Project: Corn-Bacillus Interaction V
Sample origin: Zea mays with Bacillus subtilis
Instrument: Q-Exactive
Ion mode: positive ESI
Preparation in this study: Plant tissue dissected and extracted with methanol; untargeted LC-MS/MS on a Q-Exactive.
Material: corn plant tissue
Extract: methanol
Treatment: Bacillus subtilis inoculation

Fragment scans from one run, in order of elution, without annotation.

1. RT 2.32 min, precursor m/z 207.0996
[84.960, 1.000] [102.970, 0.175] [120.981, 0.074] [125.986, 0.146] [143.997, 0.407] [149.060, 0.088] [161.062, 0.035] [162.007, 0.045] [166.050, 0.134] [166.088, 0.014] [167.056, 0.016] [184.970, 0.024] [189.055, 0.049] [207.099, 0.071]

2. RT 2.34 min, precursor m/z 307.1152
[95.087, 0.050] [104.037, 0.051] [114.900, 0.055] [124.088, 0.068] [145.103, 0.059] [158.898, 0.051] [173.098, 0.060] [177.056, 0.077] [231.068, 0.055] [233.120, 0.052] [261.118, 0.058] [289.038, 0.063] [289.145, 0.068] [307.120, 1.000]

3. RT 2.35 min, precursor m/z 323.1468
[84.960, 0.063] [89.061, 0.063] [109.066, 0.070] [151.042, 0.053] [161.098, 0.057] [193.086, 0.054] [221.098, 0.093] [232.932, 0.103] [265.061, 0.050] [265.088, 0.199] [305.141, 0.084] [307.155, 0.234] [317.281, 0.051] [323.151, 1.000]

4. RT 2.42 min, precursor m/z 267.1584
[99.045, 0.148] [107.087, 0.105] [119.087, 0.084] [133.103, 0.109] [136.063, 0.051] [145.102, 0.055] [149.098, 0.098] [171.119, 0.080] [173.098, 0.058] [181.086, 0.054] [191.109, 0.128] [231.141, 0.154] [249.152, 0.154] [267.161, 1.000]

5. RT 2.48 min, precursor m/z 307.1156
[84.960, 0.039] [95.050, 0.046] [116.071, 0.042] [123.081, 0.047] [229.126, 0.041] [289.114, 0.045] [289.146, 0.146] [291.128, 0.044] [307.119, 1.000]

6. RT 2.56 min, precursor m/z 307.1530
[81.071, 0.054] [133.102, 0.052] [145.103, 0.052] [147.084, 0.042] [149.098, 0.049] [163.113, 0.046] [173.098, 0.047] [177.056, 0.071] [245.120, 0.053] [273.115, 0.048] [289.113, 0.057] [289.144, 0.062] [291.161, 0.065] [307.156, 1.000]

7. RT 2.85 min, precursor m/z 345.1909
[80.948, 0.016] [95.086, 0.015] [119.087, 0.014] [123.082, 0.013] [137.061, 0.049] [163.077, 0.013] [273.140, 0.024] [273.167, 0.519] [274.171, 0.072] [283.137, 0.012] [283.172, 0.011] [329.108, 0.012] [329.200, 0.034] [345.189, 1.000]

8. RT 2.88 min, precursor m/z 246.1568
[124.087, 0.185] [178.120, 0.196] [179.124, 0.017] [205.105, 0.033] [205.131, 1.000] [206.135, 0.129]

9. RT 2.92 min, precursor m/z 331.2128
[81.071, 0.041] [93.071, 0.047] [109.066, 0.037] [159.118, 0.039] [215.073, 0.050] [225.129, 0.039] [227.073, 0.049] [273.075, 0.549] [286.220, 0.046] [287.167, 0.061] [310.213, 0.041] [313.148, 0.050] [315.161, 0.055] [331.209, 1.000]

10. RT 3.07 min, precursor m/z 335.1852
[81.070, 0.070] [95.086, 0.084] [107.087, 0.076] [131.051, 0.055] [135.082, 0.070] [159.118, 0.057] [231.140, 0.070] [257.157, 0.056] [273.151, 0.077] [291.130, 0.056] [291.161, 0.074] [317.178, 0.111] [319.192, 0.093] [335.188, 1.000]

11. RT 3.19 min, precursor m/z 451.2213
[130.088, 0.204] [191.060, 0.164] [231.093, 0.090] [249.101, 0.195] [287.120, 0.030] [289.132, 0.198] [307.148, 0.117] [329.169, 0.036] [347.181, 0.274] [348.186, 0.049] [366.944, 0.029] [405.216, 1.000] [406.220, 0.290] [433.268, 0.032]

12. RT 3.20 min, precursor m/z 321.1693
[81.070, 0.176] [95.086, 0.100] [109.102, 0.084] [119.086, 0.114] [121.102, 0.085] [123.082, 0.086] [145.103, 0.079] [149.097, 0.082] [209.081, 0.084] [259.174, 0.127] [285.152, 0.080] [287.165, 0.082] [305.144, 0.109] [321.172, 1.000]

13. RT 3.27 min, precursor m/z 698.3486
[79.015, 0.030] [184.884, 0.039] [228.893, 0.038] [242.745, 0.034] [396.167, 0.144] [698.346, 1.000]

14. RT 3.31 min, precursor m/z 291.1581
[84.960, 0.066] [95.086, 0.069] [107.086, 0.056] [123.081, 0.141] [123.118, 0.059] [133.102, 0.065] [135.118, 0.063] [163.113, 0.056] [202.109, 0.074] [251.167, 0.088] [273.151, 0.065] [273.189, 0.057] [275.131, 0.072] [291.161, 1.000]

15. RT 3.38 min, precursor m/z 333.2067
[81.070, 0.217] [95.086, 0.289] [109.066, 0.226] [121.102, 0.240] [123.118, 0.205] [133.102, 0.192] [135.081, 0.232] [159.118, 0.188] [201.093, 0.233] [289.182, 0.219] [315.163, 0.228] [315.198, 0.268] [317.179, 0.482] [333.209, 1.000]

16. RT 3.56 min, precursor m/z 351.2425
[90.977, 0.045] [93.071, 0.011] [101.060, 1.000] [102.063, 0.067] [117.092, 0.011] [202.110, 0.011] [229.053, 0.041] [230.140, 0.063] [277.090, 0.020] [309.116, 0.024] [321.081, 0.026] [335.096, 0.013]

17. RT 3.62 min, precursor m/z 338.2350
[81.070, 0.035] [95.086, 0.043] [107.086, 0.060] [121.102, 0.158] [133.102, 0.058] [136.063, 0.050] [176.093, 0.572] [177.098, 0.053] [232.930, 0.049] [283.031, 0.059] [283.060, 0.762] [284.068, 0.142] [320.261, 0.035] [338.235, 1.000]

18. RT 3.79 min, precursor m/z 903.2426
[121.030, 0.107] [199.076, 0.026] [329.084, 0.038] [345.080, 0.108] [357.036, 0.031] [357.082, 0.105] [449.109, 0.053] [451.117, 1.000] [452.120, 0.282] [453.135, 0.041] [519.946, 0.028]

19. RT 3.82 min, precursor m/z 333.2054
[81.070, 0.121] [107.086, 0.111] [120.082, 0.082] [121.102, 0.177] [123.117, 0.098] [125.097, 0.085] [133.103, 0.090] [135.119, 0.094] [269.192, 0.077] [273.187, 0.087] [315.198, 0.107] [317.143, 0.087] [317.176, 0.166] [333.209, 1.000]

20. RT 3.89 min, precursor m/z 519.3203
[89.061, 0.048] [95.086, 0.024] [109.102, 0.016] [121.066, 0.014] [121.102, 0.016] [137.097, 0.012] [145.104, 0.012] [173.134, 0.013] [389.258, 0.016] [447.293, 0.736] [448.297, 0.227] [449.305, 0.020] [501.321, 0.038] [519.315, 1.000]

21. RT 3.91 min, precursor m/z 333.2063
[81.071, 0.088] [95.086, 0.211] [107.087, 0.114] [109.102, 0.105] [121.102, 0.113] [231.141, 0.101] [269.191, 0.119] [287.204, 0.099] [297.190, 0.329] [298.193, 0.111] [315.163, 0.110] [315.200, 0.280] [317.178, 0.088] [333.203, 1.000]

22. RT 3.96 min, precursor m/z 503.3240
[81.071, 0.013] [95.086, 0.011] [105.071, 0.009] [107.086, 0.017] [109.102, 0.010] [119.086, 0.012] [121.102, 0.018] [133.102, 0.016] [135.082, 0.010] [135.118, 0.009] [159.118, 0.010] [173.135, 0.011] [217.161, 0.009] [503.320, 1.000]

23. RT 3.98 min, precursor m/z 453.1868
[81.071, 0.163] [95.086, 0.209] [97.065, 0.185] [101.061, 0.516] [109.066, 0.178] [109.103, 0.167] [119.087, 0.221] [121.102, 0.188] [133.103, 0.228] [173.098, 0.182] [177.057, 0.268] [282.908, 0.210] [413.269, 1.000] [447.351, 0.218]

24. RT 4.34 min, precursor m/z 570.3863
[103.077, 0.141] [115.077, 0.094] [117.092, 0.066] [131.070, 1.000] [132.075, 0.063] [140.070, 0.063] [175.135, 0.020] [189.115, 0.043] [189.132, 0.012] [247.157, 0.021] [447.358, 0.041]

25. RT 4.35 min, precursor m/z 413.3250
[81.070, 0.129] [86.097, 0.092] [90.977, 0.092] [93.070, 0.118] [95.086, 0.142] [107.086, 0.120] [109.066, 0.091] [109.102, 0.124] [119.086, 0.117] [145.103, 0.129] [149.098, 0.087] [161.097, 0.089] [219.104, 0.096] [413.331, 1.000]

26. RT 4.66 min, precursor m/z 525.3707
[81.071, 0.017] [95.087, 0.012] [101.060, 1.000] [102.064, 0.056] [102.092, 0.011] [107.087, 0.016] [117.092, 0.019] [133.102, 0.014] [135.081, 0.013] [159.118, 0.017] [163.113, 0.013] [209.134, 0.013] [229.126, 0.013]

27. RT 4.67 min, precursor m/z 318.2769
[81.070, 0.016] [82.066, 0.012] [91.055, 0.029] [95.086, 0.013] [109.102, 0.021] [123.118, 0.026] [170.193, 0.030] [226.219, 0.022] [236.176, 0.239] [282.283, 0.026] [300.236, 0.024] [300.267, 0.467] [301.271, 0.152] [318.278, 1.000]

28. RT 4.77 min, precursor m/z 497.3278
[95.086, 0.658] [107.085, 0.655] [119.086, 0.976] [121.101, 0.619] [145.101, 0.803] [147.117, 0.613] [159.117, 0.653] [161.133, 0.940] [173.132, 0.619] [187.148, 0.722] [201.164, 0.777] [419.295, 1.000] [451.321, 0.785] [479.318, 0.715]

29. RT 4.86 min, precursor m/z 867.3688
[79.055, 0.039] [81.070, 0.033] [184.076, 0.053] [213.972, 0.034] [437.193, 0.850] [438.197, 0.269] [453.167, 1.000] [454.172, 0.270] [615.846, 0.042] [683.844, 0.040]

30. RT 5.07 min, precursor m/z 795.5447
[795.544, 1.000]

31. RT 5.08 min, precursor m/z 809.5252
[81.071, 0.019] [86.097, 0.061] [93.071, 0.014] [95.086, 0.021] [107.086, 0.013] [109.102, 0.018] [121.102, 0.016] [146.982, 0.080] [184.073, 0.249] [625.524, 0.014] [737.503, 0.460] [738.505, 0.244] [739.520, 0.017] [809.524, 1.000]

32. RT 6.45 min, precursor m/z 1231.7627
[219.174, 1.000] [220.179, 0.110] [259.173, 0.223] [260.177, 0.223] [301.182, 0.207] [369.210, 0.285] [413.238, 0.206] [427.252, 0.188] [703.424, 0.152] [1157.708, 0.276] [1158.703, 0.203] [1198.766, 0.375] [1199.796, 0.286] [1231.779, 0.111]

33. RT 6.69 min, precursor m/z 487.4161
[83.086, 0.009] [165.092, 0.017] [205.089, 0.031] [299.887, 0.009] [353.408, 0.008] [427.369, 0.008] [447.332, 0.014] [487.412, 1.000]

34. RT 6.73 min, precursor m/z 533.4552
[532.489, 0.011] [533.344, 0.028] [533.454, 1.000]

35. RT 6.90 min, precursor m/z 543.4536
[81.071, 0.032] [95.086, 0.076] [109.102, 0.069] [121.102, 0.069] [135.118, 0.071] [137.134, 0.030] [149.134, 0.042] [160.076, 0.194] [161.081, 0.066] [173.132, 0.401] [174.139, 0.030] [191.179, 1.000] [192.185, 0.104] [543.457, 0.104]
